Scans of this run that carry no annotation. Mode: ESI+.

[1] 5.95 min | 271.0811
Mass | 53.0390 | 55.0182 | 67.0544 | 79.0543 | 81.0336 | 85.0284 | 91.0543 | 95.0492 | 105.0699 | 133.0649
norm. int. | 40 | 78 | 56 | 56 | 100 | 45 | 78 | 42 | 72 | 37

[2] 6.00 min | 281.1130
Mass | 65.0388 | 92.0495 | 110.0601 | 120.0445
norm. int. | 23 | 20 | 7 | 100

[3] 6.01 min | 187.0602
Mass | 53.0390 | 65.0388 | 67.0544 | 71.0493 | 79.0543 | 81.0336 | 85.0285 | 95.0492 | 123.0441 | 141.0547
norm. int. | 15 | 11 | 100 | 13 | 14 | 45 | 24 | 24 | 41 | 11

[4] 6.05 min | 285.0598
Mass | 55.0182 | 65.0388 | 83.0127 | 85.0284 | 91.0543 | 109.0285 | 111.0441 | 119.0491 | 155.0339 | 193.0497
norm. int. | 48 | 34 | 58 | 100 | 57 | 40 | 45 | 30 | 28 | 48

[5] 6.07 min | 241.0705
Mass | 53.0390 | 71.0129 | 79.0543 | 83.0492 | 97.0649 | 103.0543 | 135.0441 | 149.0599 | 195.0654 | 223.0603
norm. int. | 26 | 48 | 61 | 32 | 27 | 22 | 30 | 54 | 100 | 58

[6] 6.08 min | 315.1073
Mass | 53.0390 | 55.0182 | 57.0338 | 81.0335 | 85.0285 | 91.0543 | 109.0285 | 125.0598 | 127.0391 | 153.0547
norm. int. | 39 | 100 | 35 | 61 | 57 | 41 | 39 | 27 | 70 | 72

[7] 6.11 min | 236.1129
Mass | 67.0544 | 71.0492 | 79.0542 | 85.0285 | 91.0543 | 92.0577 | 95.0492 | 109.0649 | 123.0441 | 169.0496
norm. int. | 35 | 23 | 12 | 100 | 13 | 14 | 12 | 13 | 15 | 16

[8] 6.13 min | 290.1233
Mass | 56.0498 | 68.0496 | 70.0652 | 84.0444 | 85.0284 | 86.0601 | 98.0601 | 114.0550 | 140.0707 | 188.0918
norm. int. | 32 | 100 | 38 | 48 | 38 | 27 | 48 | 31 | 27 | 54

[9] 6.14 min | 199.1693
Mass | 53.0026 | 55.0546 | 69.0700 | 83.0855 | 84.0444 | 111.1169
norm. int. | 12 | 20 | 100 | 4 | 4 | 29

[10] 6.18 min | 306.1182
Mass | 55.0182 | 67.0544 | 79.0543 | 81.0335 | 85.0284 | 91.0543 | 95.0492 | 105.0699 | 133.0648 | 207.0654
norm. int. | 39 | 41 | 47 | 100 | 77 | 55 | 40 | 63 | 50 | 37

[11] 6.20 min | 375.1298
Mass | 103.0544 | 115.0391 | 118.0653 | 130.0653 | 145.0763 | 170.0715 | 172.0869 | 216.0772 | 243.0879 | 357.1196
norm. int. | 55 | 52 | 33 | 27 | 50 | 25 | 65 | 37 | 100 | 51

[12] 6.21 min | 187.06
Mass | 53.0390 | 55.0182 | 67.0544 | 71.0492 | 81.0335 | 85.0284 | 95.0492 | 123.0440 | 128.0342 | 141.0547
norm. int. | 11 | 24 | 53 | 11 | 100 | 19 | 31 | 46 | 11 | 34

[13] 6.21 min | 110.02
Mass | 53.0026 | 54.9378 | 55.9347 | 69.0700 | 71.9402 | 72.9371 | 87.0041 | 90.9477 | 96.0094 | 99.9478
norm. int. | 33 | 9 | 41 | 41 | 39 | 86 | 39 | 100 | 9 | 9

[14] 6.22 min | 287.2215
Mass | 53.0026 | 55.0546 | 69.0700 | 85.0284 | 111.1169
norm. int. | 11 | 18 | 100 | 4 | 48

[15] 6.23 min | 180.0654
Mass | 51.0233 | 53.0390 | 95.0492 | 105.0336
norm. int. | 6 | 34 | 8 | 100

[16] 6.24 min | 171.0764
Mass | 55.0546 | 68.0496 | 72.0444 | 81.0447 | 84.0444 | 95.0604 | 96.0682 | 97.0761 | 125.0710 | 171.0765
norm. int. | 5 | 6 | 9 | 6 | 7 | 39 | 100 | 21 | 40 | 52

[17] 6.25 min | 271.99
Mass | 62.9293 | 64.9275 | 233.9457 | 248.9689
norm. int. | 12 | 100 | 5 | 27

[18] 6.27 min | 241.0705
Mass | 53.0390 | 71.0128 | 79.0542 | 83.0491 | 97.0648 | 103.0542 | 135.0440 | 149.0597 | 195.0653 | 223.0600
norm. int. | 26 | 54 | 69 | 31 | 23 | 19 | 35 | 56 | 100 | 60

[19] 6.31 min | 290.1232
Mass | 56.0498 | 68.0496 | 70.0652 | 84.0444 | 85.0284 | 86.0601 | 98.0601 | 114.0550 | 140.0707 | 188.0918
norm. int. | 36 | 100 | 44 | 54 | 39 | 31 | 53 | 32 | 30 | 62

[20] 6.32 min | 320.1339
Mass | 55.0182 | 57.0339 | 67.0544 | 71.0493 | 81.0336 | 85.0285 | 113.0599 | 123.0441 | 225.0761 | 267.0862
norm. int. | 12 | 23 | 28 | 38 | 12 | 100 | 13 | 44 | 12 | 23

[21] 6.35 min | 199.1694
Mass | 53.0026 | 55.0546 | 69.0700 | 111.1169
norm. int. | 11 | 17 | 100 | 33

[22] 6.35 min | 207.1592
Mass | 53.0027 | 55.0546 | 57.0702 | 73.0649 | 83.0855 | 89.0597 | 91.0543 | 101.0962 | 107.0704 | 133.0860
norm. int. | 7 | 29 | 60 | 9 | 6 | 100 | 5 | 14 | 10 | 9

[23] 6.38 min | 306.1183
Mass | 55.0182 | 79.0543 | 81.0335 | 85.0284 | 91.0543 | 95.0492 | 105.0699 | 119.0494 | 133.0649 | 161.0596
norm. int. | 49 | 58 | 95 | 100 | 63 | 69 | 73 | 42 | 57 | 44

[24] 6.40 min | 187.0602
Mass | 53.0390 | 55.0182 | 67.0544 | 71.0492 | 81.0336 | 85.0284 | 95.0492 | 123.0441 | 128.0343 | 141.0547
norm. int. | 7 | 18 | 35 | 8 | 100 | 14 | 30 | 44 | 7 | 33

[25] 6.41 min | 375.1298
Mass | 91.0542 | 103.0543 | 115.0390 | 118.0654 | 145.0761 | 170.0714 | 172.0871 | 216.0767 | 243.0875 | 357.1193
norm. int. | 24 | 45 | 47 | 27 | 42 | 24 | 71 | 20 | 100 | 55

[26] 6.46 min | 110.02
Mass | 53.0026 | 55.9347 | 69.0700 | 72.9371 | 87.0040 | 90.9478
norm. int. | 50 | 4 | 100 | 13 | 5 | 12

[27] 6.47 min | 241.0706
Mass | 53.0390 | 71.0128 | 79.0543 | 83.0491 | 97.0648 | 135.0441 | 136.0520 | 149.0598 | 195.0654 | 223.0603
norm. int. | 27 | 56 | 66 | 36 | 22 | 39 | 21 | 54 | 100 | 64

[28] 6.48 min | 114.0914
Mass | 55.0546 | 68.0496 | 69.0700 | 79.0543 | 86.0601 | 86.0713 | 91.0574 | 96.0808 | 97.0648 | 114.0914
norm. int. | 5 | 3 | 13 | 12 | 13 | 4 | 11 | 8 | 3 | 100

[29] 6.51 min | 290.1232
Mass | 56.0499 | 68.0496 | 70.0653 | 84.0445 | 85.0285 | 86.0601 | 98.0601 | 114.0551 | 140.0707 | 188.0919
norm. int. | 35 | 100 | 39 | 54 | 38 | 32 | 54 | 32 | 30 | 56

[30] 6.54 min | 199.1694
Mass | 53.0026 | 55.0546 | 69.0700 | 111.1169
norm. int. | 12 | 22 | 100 | 32

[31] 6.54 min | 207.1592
Mass | 53.0026 | 55.0546 | 57.0702 | 73.0648 | 79.0542 | 83.0855 | 89.0597 | 101.0961 | 107.0704 | 133.0860
norm. int. | 7 | 26 | 57 | 7 | 5 | 7 | 100 | 14 | 7 | 7

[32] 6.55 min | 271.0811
Mass | 53.0390 | 79.0543 | 81.0335 | 91.0543 | 93.0699 | 105.0699 | 121.0648 | 133.0648 | 161.0598 | 207.0654
norm. int. | 27 | 67 | 28 | 85 | 23 | 93 | 28 | 100 | 84 | 35

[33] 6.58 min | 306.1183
Mass | 67.0543 | 79.0543 | 81.0335 | 85.0284 | 91.0542 | 95.0491 | 105.0699 | 119.0492 | 123.0439 | 225.0755
norm. int. | 43 | 47 | 95 | 100 | 53 | 46 | 68 | 50 | 50 | 46

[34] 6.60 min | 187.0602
Mass | 53.0390 | 55.0182 | 62.9293 | 67.0544 | 71.0492 | 81.0335 | 85.0284 | 95.0492 | 123.0441 | 141.0546
norm. int. | 8 | 22 | 7 | 31 | 8 | 100 | 14 | 37 | 45 | 35

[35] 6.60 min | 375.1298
Mass | 103.0544 | 115.0390 | 118.0652 | 130.0654 | 145.0763 | 170.0712 | 172.0870 | 216.0770 | 243.0879 | 357.1196
norm. int. | 48 | 58 | 28 | 29 | 53 | 42 | 100 | 45 | 100 | 59

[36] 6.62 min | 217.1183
Mass | 53.0026 | 55.0546 | 56.0498 | 69.0700 | 83.0605 | 84.0444 | 111.1169 | 158.0813
norm. int. | 4 | 7 | 7 | 21 | 4 | 100 | 8 | 33

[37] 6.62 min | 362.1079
Mass | 55.0182 | 67.0544 | 73.0284 | 79.0543 | 81.0699 | 89.0597 | 91.0542 | 109.0649 | 135.0440 | 263.0549
norm. int. | 100 | 20 | 23 | 42 | 18 | 22 | 26 | 22 | 24 | 20

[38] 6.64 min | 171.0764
Mass | 55.0546 | 68.0496 | 72.0445 | 81.0448 | 84.0444 | 95.0604 | 96.0682 | 97.0761 | 125.0710 | 171.0765
norm. int. | 6 | 8 | 10 | 7 | 8 | 44 | 100 | 21 | 41 | 53

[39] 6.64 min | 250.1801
Mass | 55.0181 | 57.0338 | 58.0655 | 67.0543 | 71.0490 | 85.0285 | 95.0491 | 123.0441 | 169.0497 | 214.1472
norm. int. | 26 | 8 | 61 | 34 | 9 | 100 | 8 | 12 | 31 | 7

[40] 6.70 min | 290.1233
Mass | 56.0498 | 68.0496 | 70.0652 | 84.0444 | 85.0284 | 86.0600 | 98.0601 | 114.0550 | 140.0706 | 188.0918
norm. int. | 32 | 100 | 41 | 52 | 43 | 36 | 54 | 35 | 30 | 59

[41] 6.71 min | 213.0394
Mass | 65.0388 | 93.0336 | 111.0442 | 121.0286 | 149.0235 | 167.0340 | 177.0184 | 185.0446 | 195.0290
norm. int. | 100 | 15 | 9 | 6 | 20 | 13 | 12 | 10 | 17

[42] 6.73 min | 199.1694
Mass | 53.0026 | 55.0546 | 69.0700 | 111.1169
norm. int. | 12 | 19 | 100 | 30

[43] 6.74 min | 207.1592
Mass | 53.0026 | 55.0546 | 57.0702 | 59.0494 | 73.0648 | 83.0855 | 89.0598 | 101.0962 | 107.0704 | 133.0860
norm. int. | 7 | 28 | 65 | 4 | 5 | 7 | 100 | 12 | 8 | 6

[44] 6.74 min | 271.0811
Mass | 79.0543 | 81.0335 | 85.0284 | 91.0543 | 105.0699 | 119.0492 | 133.0648 | 161.0598 | 165.0547 | 225.0759
norm. int. | 27 | 100 | 24 | 55 | 45 | 28 | 39 | 32 | 31 | 23

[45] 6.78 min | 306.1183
Mass | 67.0544 | 79.0542 | 81.0336 | 85.0285 | 91.0543 | 105.0700 | 119.0492 | 133.0650 | 165.0547 | 225.0759
norm. int. | 17 | 21 | 100 | 38 | 42 | 44 | 38 | 27 | 23 | 38

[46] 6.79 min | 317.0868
Mass | 55.0182 | 79.0543 | 81.0336 | 91.0542 | 95.0492 | 111.0441 | 127.0391 | 137.0598 | 235.0602 | 281.0656
norm. int. | 100 | 22 | 26 | 26 | 26 | 26 | 31 | 28 | 61 | 24

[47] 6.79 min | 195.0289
Mass | 65.0388 | 93.0336 | 111.0441 | 121.0285 | 149.0235 | 167.0341 | 177.0183 | 185.0446 | 195.0291
norm. int. | 100 | 14 | 6 | 5 | 20 | 11 | 7 | 6 | 4

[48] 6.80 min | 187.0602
Mass | 53.0390 | 55.0182 | 67.0544 | 71.0493 | 81.0336 | 85.0285 | 95.0492 | 111.0442 | 123.0441 | 141.0547
norm. int. | 13 | 14 | 33 | 19 | 100 | 48 | 26 | 9 | 27 | 22

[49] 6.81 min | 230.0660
Mass | 65.0388 | 93.0336 | 111.0441 | 121.0285 | 149.0235 | 167.0340 | 177.0184 | 185.0447 | 195.0290 | 213.0396
norm. int. | 100 | 22 | 9 | 8 | 28 | 22 | 10 | 9 | 40 | 6

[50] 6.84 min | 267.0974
Mass | 65.0388 | 92.0495 | 98.9842 | 110.0601 | 120.0445
norm. int. | 25 | 22 | 6 | 7 | 100

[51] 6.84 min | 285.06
Mass | 55.0182 | 65.0388 | 83.0128 | 91.0543 | 93.0335 | 111.0441 | 119.0493 | 193.0498 | 221.0445 | 267.0499
norm. int. | 71 | 34 | 57 | 100 | 46 | 59 | 39 | 50 | 70 | 49

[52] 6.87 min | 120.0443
Mass | 58.0655 | 65.0388 | 68.0496 | 92.0495 | 110.0601 | 120.0445
norm. int. | 7 | 100 | 9 | 60 | 20 | 92

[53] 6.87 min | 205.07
Mass | 55.0182 | 67.0544 | 73.0284 | 83.0491 | 85.0284 | 95.0492 | 111.0441 | 123.0441 | 141.0547 | 169.0496
norm. int. | 42 | 33 | 7 | 35 | 24 | 17 | 100 | 33 | 8 | 22

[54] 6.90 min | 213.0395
Mass | 65.0388 | 93.0336 | 111.0442 | 121.0285 | 149.0235 | 167.0340 | 177.0183 | 185.0447 | 195.0291
norm. int. | 100 | 16 | 6 | 6 | 19 | 11 | 10 | 8 | 18

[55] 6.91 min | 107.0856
Mass | 53.0389 | 62.9902 | 65.0388 | 79.0543 | 91.0543 | 105.0700 | 107.0856
norm. int. | 5 | 12 | 30 | 26 | 100 | 25 | 35

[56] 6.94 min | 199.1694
Mass | 53.0026 | 55.0546 | 69.0700 | 111.1170
norm. int. | 11 | 22 | 100 | 32

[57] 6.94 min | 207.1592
Mass | 53.0026 | 55.0546 | 57.0702 | 73.0648 | 83.0855 | 89.0597 | 101.0962 | 107.0704 | 130.0863 | 133.0860
norm. int. | 8 | 26 | 60 | 6 | 7 | 100 | 13 | 8 | 6 | 6

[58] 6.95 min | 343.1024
Mass | 53.0390 | 55.0183 | 67.0545 | 68.9972 | 79.0543 | 81.0336 | 91.0544 | 127.0392 | 297.0973 | 325.0919
norm. int. | 32 | 48 | 22 | 27 | 35 | 38 | 21 | 25 | 29 | 100

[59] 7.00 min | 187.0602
Mass | 53.0390 | 55.0182 | 67.0544 | 71.0493 | 81.0336 | 85.0285 | 95.0492 | 123.0441 | 141.0547 | 169.0497
norm. int. | 6 | 19 | 28 | 6 | 100 | 11 | 29 | 45 | 31 | 6

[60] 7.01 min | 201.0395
Mass | 53.0390 | 55.0182 | 81.0336 | 83.0128 | 85.0285 | 109.0285 | 127.0391 | 137.0235 | 155.0340 | 173.0447
norm. int. | 38 | 17 | 64 | 21 | 26 | 44 | 19 | 31 | 100 | 24

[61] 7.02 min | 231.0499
Mass | 53.0390 | 55.0182 | 81.0336 | 83.0128 | 85.0285 | 109.0285 | 127.0391 | 137.0235 | 155.0340 | 173.0447
norm. int. | 29 | 13 | 49 | 23 | 33 | 43 | 17 | 21 | 100 | 30

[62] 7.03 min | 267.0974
Mass | 65.0388 | 92.0495 | 110.0602 | 120.0445
norm. int. | 24 | 22 | 6 | 100

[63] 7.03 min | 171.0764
Mass | 55.0546 | 68.0496 | 72.0444 | 81.0448 | 84.0444 | 95.0604 | 96.0682 | 97.0761 | 125.0710 | 171.0765
norm. int. | 5 | 6 | 8 | 6 | 18 | 42 | 100 | 20 | 40 | 48

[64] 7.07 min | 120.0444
Mass | 58.0655 | 65.0388 | 68.0496 | 92.0495 | 110.0602 | 120.0445
norm. int. | 9 | 95 | 8 | 60 | 22 | 100

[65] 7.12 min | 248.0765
Mass | 53.0390 | 81.0336 | 83.0128 | 85.0285 | 109.0285 | 127.0390 | 137.0235 | 155.0340 | 173.0447 | 201.0397
norm. int. | 28 | 57 | 26 | 31 | 51 | 22 | 25 | 100 | 27 | 34

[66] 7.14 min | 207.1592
Mass | 53.0025 | 55.0546 | 57.0702 | 73.0648 | 83.0855 | 89.0597 | 101.0961 | 107.0702 | 130.0863 | 133.0860
norm. int. | 5 | 26 | 58 | 5 | 7 | 100 | 13 | 5 | 5 | 9

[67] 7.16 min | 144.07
Mass | 55.0182 | 70.0653 | 98.0601
norm. int. | 57 | 25 | 100

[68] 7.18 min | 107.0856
Mass | 53.0389 | 65.0388 | 67.0544 | 79.0543 | 91.0543 | 105.0700 | 107.0856
norm. int. | 5 | 28 | 4 | 20 | 100 | 20 | 34

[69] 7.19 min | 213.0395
Mass | 55.0182 | 65.0388 | 83.0492 | 93.0336 | 111.0441 | 121.0286 | 149.0234 | 167.0342 | 185.0446 | 195.0290
norm. int. | 10 | 100 | 9 | 16 | 15 | 9 | 17 | 13 | 11 | 18

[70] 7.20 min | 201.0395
Mass | 53.0390 | 71.0128 | 81.0335 | 83.0128 | 85.0284 | 109.0285 | 127.0391 | 137.0233 | 155.0339 | 173.0446
norm. int. | 31 | 13 | 51 | 19 | 23 | 47 | 11 | 27 | 100 | 13

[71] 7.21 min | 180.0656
Mass | 51.0234 | 53.0390 | 95.0492 | 105.0336
norm. int. | 5 | 35 | 9 | 100

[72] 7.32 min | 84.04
Mass | 53.0026 | 56.0498
norm. int. | 38 | 100

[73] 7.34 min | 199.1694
Mass | 53.0026 | 55.0546 | 69.0700 | 111.1169
norm. int. | 11 | 19 | 100 | 32

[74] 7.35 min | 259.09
Mass | 56.0498 | 84.0444 | 130.0499
norm. int. | 12 | 100 | 37

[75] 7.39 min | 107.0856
Mass | 53.0389 | 65.0388 | 79.0543 | 91.0543 | 105.0700 | 107.0856
norm. int. | 5 | 27 | 21 | 100 | 23 | 32

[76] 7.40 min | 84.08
Mass | 53.0026 | 56.0498 | 84.0808
norm. int. | 34 | 100 | 33

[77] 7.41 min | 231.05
Mass | 53.0390 | 55.0182 | 65.0388 | 81.0336 | 83.0128 | 85.0285 | 109.0285 | 137.0234 | 155.0340 | 173.0446
norm. int. | 31 | 20 | 16 | 45 | 15 | 28 | 44 | 19 | 100 | 31

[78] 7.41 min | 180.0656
Mass | 53.0390 | 95.0492 | 105.0336
norm. int. | 32 | 9 | 100

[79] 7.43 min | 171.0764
Mass | 56.0498 | 84.0444 | 96.0682 | 130.0500
norm. int. | 13 | 100 | 6 | 33

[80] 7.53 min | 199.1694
Mass | 53.0026 | 55.0546 | 69.0700 | 83.0855 | 111.1169
norm. int. | 12 | 19 | 100 | 5 | 33

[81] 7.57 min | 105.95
Mass | 54.0423 | 59.9061 | 60.0447 | 64.9275 | 91.0541 | 97.9614
norm. int. | 6 | 6 | 14 | 100 | 5 | 5

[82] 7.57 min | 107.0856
Mass | 53.0389 | 65.0388 | 79.0543 | 91.0543 | 105.0700 | 107.0856
norm. int. | 5 | 31 | 21 | 100 | 19 | 29

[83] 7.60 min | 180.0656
Mass | 53.0390 | 95.0492 | 105.0335
norm. int. | 33 | 8 | 100

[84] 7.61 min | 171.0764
Mass | 56.0498 | 68.0496 | 72.0444 | 84.0444 | 95.0604 | 96.0682 | 97.0761 | 125.0710 | 130.0500 | 171.0765
norm. int. | 14 | 4 | 7 | 100 | 29 | 70 | 15 | 30 | 32 | 37

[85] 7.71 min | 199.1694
Mass | 53.0026 | 55.0546 | 69.0700 | 111.1169
norm. int. | 11 | 19 | 100 | 33

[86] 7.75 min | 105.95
Mass | 54.0422 | 60.0448 | 64.9274 | 100.9484
norm. int. | 5 | 17 | 100 | 4

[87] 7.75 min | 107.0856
Mass | 62.9901 | 65.0388 | 67.0543 | 79.0543 | 91.0543 | 105.0699 | 107.0856
norm. int. | 5 | 27 | 4 | 21 | 100 | 21 | 30

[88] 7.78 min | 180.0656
Mass | 53.0390 | 95.0492 | 105.0336
norm. int. | 31 | 8 | 100

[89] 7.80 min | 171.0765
Mass | 56.0498 | 68.0496 | 72.0445 | 84.0444 | 95.0604 | 96.0682 | 97.0761 | 125.0710 | 130.0500 | 171.0765
norm. int. | 6 | 7 | 11 | 44 | 44 | 100 | 21 | 41 | 15 | 50

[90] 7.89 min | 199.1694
Mass | 53.0026 | 55.0546 | 69.0700 | 111.1169
norm. int. | 11 | 19 | 100 | 32

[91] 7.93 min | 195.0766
Mass | 78.0340 | 80.0495 | 89.0598 | 96.0444 | 106.0652 | 122.0601 | 149.0711 | 154.1230 | 177.0660 | 195.0770
norm. int. | 10 | 7 | 17 | 37 | 70 | 64 | 100 | 7 | 77 | 8

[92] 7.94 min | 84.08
Mass | 53.0026 | 56.0499 | 84.0809
norm. int. | 100 | 80 | 77

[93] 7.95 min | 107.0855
Mass | 53.0389 | 62.9901 | 65.0388 | 79.0543 | 91.0543 | 105.0700 | 107.0856
norm. int. | 4 | 6 | 29 | 23 | 100 | 22 | 35

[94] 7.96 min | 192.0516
Mass | 67.0292 | 69.0084 | 92.0243 | 94.0400 | 112.0506 | 119.0353 | 137.0458 | 147.0302 | 149.0459 | 192.0516
norm. int. | 91 | 15 | 63 | 19 | 29 | 37 | 37 | 47 | 41 | 100

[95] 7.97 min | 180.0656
Mass | 51.0234 | 53.0390 | 95.0492 | 105.0336
norm. int. | 5 | 36 | 9 | 100

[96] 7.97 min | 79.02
Mass | 61.0109 | 62.0187 | 63.9979 | 79.0212
norm. int. | 25 | 8 | 100 | 80

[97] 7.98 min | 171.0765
Mass | 68.0496 | 72.0444 | 81.0447 | 84.0444 | 95.0604 | 96.0682 | 97.0761 | 125.0710 | 130.0500 | 171.0765
norm. int. | 6 | 10 | 6 | 29 | 40 | 100 | 21 | 40 | 8 | 47

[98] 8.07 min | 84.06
Mass | 53.0026 | 53.9978 | 56.0498 | 59.0495
norm. int. | 100 | 10 | 79 | 4

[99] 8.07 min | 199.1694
Mass | 53.0026 | 55.0546 | 69.0700 | 111.1169
norm. int. | 12 | 20 | 100 | 29

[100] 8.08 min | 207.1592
Mass | 53.0026 | 55.0546 | 57.0702 | 83.0854 | 89.0597 | 101.0961 | 107.0703 | 130.0863 | 133.0858 | 151.0965
norm. int. | 8 | 27 | 61 | 7 | 100 | 13 | 10 | 5 | 7 | 4

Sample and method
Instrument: Q Exactive
Sample: run type: standard; material: metabolite standard mixture 2 (amino acids, organic acids, sugars, lactones, carnitine, choline); method: MS/MS fragmentation, positive mode
Data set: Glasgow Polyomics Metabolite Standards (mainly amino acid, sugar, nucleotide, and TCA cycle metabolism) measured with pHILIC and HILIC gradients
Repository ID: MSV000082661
